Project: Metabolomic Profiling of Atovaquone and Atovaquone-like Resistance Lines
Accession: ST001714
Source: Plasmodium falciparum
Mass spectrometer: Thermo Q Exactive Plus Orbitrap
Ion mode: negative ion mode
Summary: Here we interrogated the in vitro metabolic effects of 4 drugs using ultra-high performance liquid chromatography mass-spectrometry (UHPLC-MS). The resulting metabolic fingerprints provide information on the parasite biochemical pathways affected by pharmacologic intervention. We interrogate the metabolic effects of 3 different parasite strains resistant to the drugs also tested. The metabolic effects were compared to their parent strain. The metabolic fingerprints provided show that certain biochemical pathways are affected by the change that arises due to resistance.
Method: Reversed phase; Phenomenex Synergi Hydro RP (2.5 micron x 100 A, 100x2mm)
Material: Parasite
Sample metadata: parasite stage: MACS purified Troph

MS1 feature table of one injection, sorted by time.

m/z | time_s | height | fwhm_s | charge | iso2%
337.063 | 198 | 6.2e5 | 12 | - | -
159.939 | 198 | 3.1e5 | 43 | - | -
258.978 | 198 | 1.4e5 | 8 | - | -
146.032 | 198 | 1.8e5 | 3 | - | -
233.078 | 198 | 1.5e5 | 9 | - | -
331.046 | 199 | 6.1e5 | 23 | 1 | -
412.134 | 199 | 3.8e5 | 7 | 1 | -
484.116 | 199 | 3.0e5 | 9 | 1 | -
146.077 | 199 | 2.0e5 | 5 | - | -
500.081 | 199 | 1.6e5 | 9 | 1 | -
349.019 | 199 | 1.3e5 | 21 | - | -
161.935 | 199 | 1.0e5 | 15 | - | -
146.020 | 199 | 1.0e5 | 3 | - | -
216.961 | 199 | 1.0e5 | 7 | - | -
343.024 | 199 | 9.7e4 | 8 | - | -
506.098 | 199 | 9.6e4 | 11 | - | -
478.099 | 199 | 4.1e5 | 18 | - | -
100.934 | 199 | 3.1e5 | 9 | - | -
300.120 | 199 | 2.4e5 | 8 | 1 | -
149.053 | 199 | 1.1e5 | 3 | - | -
515.045 | 200 | 1.7e5 | 12 | 1 | -
331.055 | 200 | 2.9e5 | 13 | - | -
390.115 | 200 | 1.7e5 | 6 | 1 | -
146.028 | 201 | 7.4e5 | 3 | 1 | -
244.022 | 201 | 7.0e5 | 21 | - | -
493.063 | 201 | 2.6e5 | 17 | 1 | -
146.026 | 202 | 5.8e5 | 3 | - | -
146.059 | 202 | 5.1e5 | 3 | - | -
146.022 | 202 | 4.2e5 | 2 | - | -
146.008 | 202 | 1.9e5 | 2 | - | -
115.921 | 202 | 3.9e5 | 6 | - | -
146.013 | 202 | 3.5e5 | 5 | - | -
146.096 | 202 | 1.5e5 | 9 | - | -
146.079 | 202 | 1.3e5 | 2 | - | -
146.016 | 203 | 2.3e5 | 2 | - | -
146.296 | 203 | 1.9e5 | 10 | - | -
243.976 | 203 | 1.7e5 | 16 | - | -
184.971 | 203 | 1.5e5 | 14 | - | -
129.039 | 203 | 6.6e5 | 10 | 1 | -
146.014 | 203 | 4.4e5 | 7 | - | -
146.081 | 203 | 3.3e5 | 4 | - | -
146.020 | 203 | 3.2e5 | 6 | - | -
347.018 | 203 | 2.0e5 | 16 | - | -
103.059 | 203 | 1.9e5 | 11 | - | -
227.960 | 204 | 1.3e5 | 14 | - | -
246.971 | 204 | 3.7e5 | 16 | - | -
114.934 | 204 | 3.3e5 | 3 | - | -
734.258 | 204 | 1.7e5 | 8 | 2 | -
215.960 | 204 | 1.3e5 | 16 | - | -
96.970 | 205 | 3.6e5 | 7 | - | -
133.014 | 205 | 1.5e5 | 18 | - | -
130.039 | 205 | 1.1e5 | 10 | - | -
129.019 | 206 | 1.4e5 | 11 | - | -
587.205 | 206 | 1.1e5 | 9 | - | -
376.136 | 207 | 1.2e5 | 9 | - | -
146.024 | 208 | 6.6e5 | 2 | - | -
121.030 | 208 | 6.0e5 | 2 | - | -
146.077 | 208 | 5.9e5 | 10 | - | -
146.067 | 208 | 5.8e5 | 2 | - | -
146.015 | 208 | 3.3e5 | 5 | - | -
185.093 | 208 | 3.3e5 | 10 | - | -
100.934 | 208 | 3.1e5 | 3 | - | -
146.010 | 208 | 2.8e5 | 5 | - | -
146.083 | 208 | 2.3e5 | 4 | - | -
401.169 | 208 | 1.9e5 | 6 | - | -
246.974 | 208 | 1.8e5 | 15 | - | -
202.981 | 208 | 1.1e5 | 17 | - | -
146.298 | 208 | 1.5e5 | 4 | - | -
384.141 | 208 | 1.4e5 | 7 | - | -
146.078 | 209 | 3.5e5 | 6 | - | -
146.023 | 210 | 2.6e5 | 5 | - | -
237.088 | 210 | 2.0e5 | 8 | - | -
146.078 | 210 | 2.9e5 | 3 | - | -
229.048 | 210 | 1.1e5 | 5 | - | -
459.173 | 211 | 1.8e5 | 8 | 1 | -
230.080 | 211 | 3.9e5 | 10 | - | -
481.155 | 211 | 3.9e5 | 8 | 1 | -
100.934 | 211 | 2.9e5 | 3 | - | -
118.927 | 211 | 2.5e5 | 13 | - | -
327.060 | 211 | 1.0e5 | 11 | - | -
213.053 | 212 | 7.1e5 | 8 | 1 | 33
429.047 | 212 | 2.1e5 | 8 | 1 | -
329.008 | 213 | 6.0e5 | 8 | 1 | -
114.934 | 213 | 4.2e5 | 186 | - | -
561.136 | 213 | 2.2e5 | 9 | 1 | -
567.153 | 213 | 1.5e5 | 10 | 1 | -
210.150 | 213 | 9.5e4 | 331 | - | -
420.100 | 213 | 1.1e5 | 13 | 1 | -
203.067 | 214 | 1.1e5 | 11 | - | -
274.104 | 214 | 2.4e5 | 11 | - | -
118.927 | 214 | 2.4e5 | 44 | - | -
353.028 | 217 | 1.6e5 | 8 | - | -
168.028 | 217 | 6.7e5 | 16 | 1 | -
244.014 | 217 | 5.3e5 | 16 | 1 | -
285.964 | 217 | 2.7e5 | 15 | 1 | -
311.086 | 218 | 2.0e5 | 9 | 1 | -
314.136 | 218 | 1.2e5 | 9 | 1 | -
258.978 | 218 | 1.2e5 | 14 | - | -
326.017 | 219 | 1.3e5 | 24 | - | -
250.031 | 220 | 3.6e5 | 22 | 1 | -
217.083 | 220 | 1.6e5 | 10 | - | -
404.155 | 223 | 4.1e5 | 7 | 1 | -
482.098 | 223 | 9.9e4 | 7 | - | -
372.189 | 223 | 9.5e4 | 9 | 1 | -
289.115 | 225 | 2.2e5 | 10 | - | -
269.112 | 225 | 1.2e5 | 7 | - | -
181.072 | 226 | 2.1e5 | 40 | 1 | -
191.073 | 226 | 9.6e4 | 34 | - | -
373.209 | 228 | 1.9e5 | 9 | 1 | -
296.136 | 232 | 2.3e5 | 7 | 1 | -
156.991 | 236 | 2.1e5 | 36 | - | -
223.020 | 237 | 5.8e5 | 29 | - | -
140.012 | 237 | 1.6e5 | 39 | - | -
201.025 | 237 | 1.0e5 | 34 | 1 | -
233.103 | 237 | 9.9e4 | 13 | 1 | -
234.976 | 237 | 4.9e5 | 34 | 1 | -
232.975 | 237 | 4.6e5 | 37 | - | -
263.994 | 237 | 3.8e5 | 39 | 1 | -
178.973 | 237 | 2.0e5 | 31 | - | -
198.932 | 237 | 1.9e5 | 26 | - | -
202.987 | 237 | 1.5e5 | 27 | - | -
127.001 | 238 | 2.2e5 | 30 | - | -
299.006 | 239 | 4.5e5 | 28 | - | -
219.077 | 239 | 3.1e5 | 7 | - | -
274.918 | 240 | 1.1e5 | 26 | - | -
169.048 | 242 | 2.4e5 | 33 | - | -
218.006 | 242 | 2.2e5 | 33 | - | -
236.971 | 242 | 1.9e5 | 33 | 1 | -
305.023 | 244 | 1.3e5 | 22 | - | -
276.084 | 244 | 2.4e5 | 12 | 1 | -
341.147 | 246 | 7.1e5 | 7 | 1 | -
203.972 | 246 | 1.4e5 | 37 | - | -
250.093 | 246 | 1.4e5 | 12 | 1 | -
301.065 | 250 | 1.3e5 | 9 | 1 | -
236.015 | 250 | 4.2e5 | 8 | 1 | -
312.001 | 250 | 1.5e5 | 8 | - | -
229.998 | 251 | 5.1e5 | 26 | 1 | -
219.044 | 251 | 1.4e5 | 24 | - | -
431.178 | 253 | 2.0e5 | 6 | 1 | -
331.014 | 253 | 9.3e4 | 8 | - | -
309.032 | 253 | 3.0e5 | 20 | - | -
251.989 | 253 | 2.0e5 | 24 | - | -
303.015 | 253 | 1.5e5 | 19 | 1 | -
133.027 | 253 | 1.4e5 | 5 | - | -
324.997 | 253 | 1.4e5 | 20 | - | -
245.970 | 253 | 1.0e5 | 23 | - | -
132.014 | 254 | 1.3e5 | 6 | - | -
132.040 | 255 | 1.5e5 | 5 | - | -
143.976 | 256 | 6.1e5 | 14 | - | -
271.948 | 256 | 5.6e5 | 20 | 1 | 2
119.017 | 256 | 1.4e5 | 14 | - | -
458.034 | 256 | 1.2e5 | 15 | - | -
447.079 | 256 | 1.1e5 | 14 | - | -
303.023 | 257 | 1.7e5 | 14 | - | -
363.036 | 257 | 1.4e5 | 20 | 1 | -
318.987 | 257 | 9.9e4 | 15 | - | -
132.011 | 258 | 1.0e5 | 6 | - | -
317.979 | 259 | 6.3e5 | 15 | 1 | -
288.053 | 259 | 4.7e5 | 15 | 1 | -
230.007 | 259 | 3.3e5 | 17 | 1 | -
133.027 | 259 | 2.4e5 | 12 | - | -
125.965 | 259 | 1.4e5 | 12 | - | -
451.017 | 259 | 1.3e5 | 11 | - | -
236.966 | 259 | 1.3e5 | 13 | - | -
136.037 | 259 | 2.4e5 | 13 | - | -
232.955 | 259 | 1.4e5 | 6 | 1 | -
441.062 | 259 | 1.3e5 | 11 | - | -
322.990 | 259 | 1.3e5 | 14 | - | -
320.987 | 259 | 1.0e5 | 15 | - | -
436.052 | 260 | 4.7e5 | 12 | 1 | -
270.078 | 260 | 1.5e5 | 10 | - | -
442.069 | 261 | 4.6e5 | 13 | - | -
472.998 | 261 | 1.5e5 | 13 | - | -
132.057 | 261 | 1.2e5 | 6 | - | -
92.047 | 261 | 1.1e5 | 11 | - | -
116.007 | 262 | 1.4e5 | 14 | - | -
132.015 | 262 | 3.0e5 | 6 | - | -
132.017 | 263 | 1.6e5 | 12 | - | -
132.049 | 263 | 1.2e5 | 3 | - | -
132.045 | 263 | 2.7e5 | 4 | 1 | -
119.035 | 263 | 1.6e5 | 91 | - | -
304.984 | 265 | 2.0e5 | 23 | - | -
322.089 | 266 | 2.7e5 | 12 | 1 | -
132.047 | 266 | 9.9e4 | 8 | - | -
132.015 | 267 | 1.0e5 | 2 | - | -
236.015 | 268 | 3.0e5 | 15 | - | -
344.071 | 269 | 2.6e5 | 11 | - | -
366.053 | 269 | 9.4e4 | 11 | - | -
393.109 | 270 | 3.1e5 | 14 | - | -
254.116 | 270 | 2.2e5 | 12 | 1 | -
312.001 | 270 | 1.2e5 | 14 | - | -
211.034 | 273 | 7.3e5 | 11 | - | -
288.977 | 273 | 2.1e5 | 12 | 1 | -
154.014 | 273 | 1.2e5 | 11 | - | -
162.042 | 273 | 9.3e4 | 7 | - | -
287.020 | 274 | 1.3e5 | 11 | - | -
293.037 | 274 | 1.2e5 | 10 | - | -
96.970 | 283 | 7.0e5 | 90 | - | -
228.063 | 283 | 3.0e5 | 13 | 1 | -
268.055 | 283 | 2.0e5 | 13 | - | -
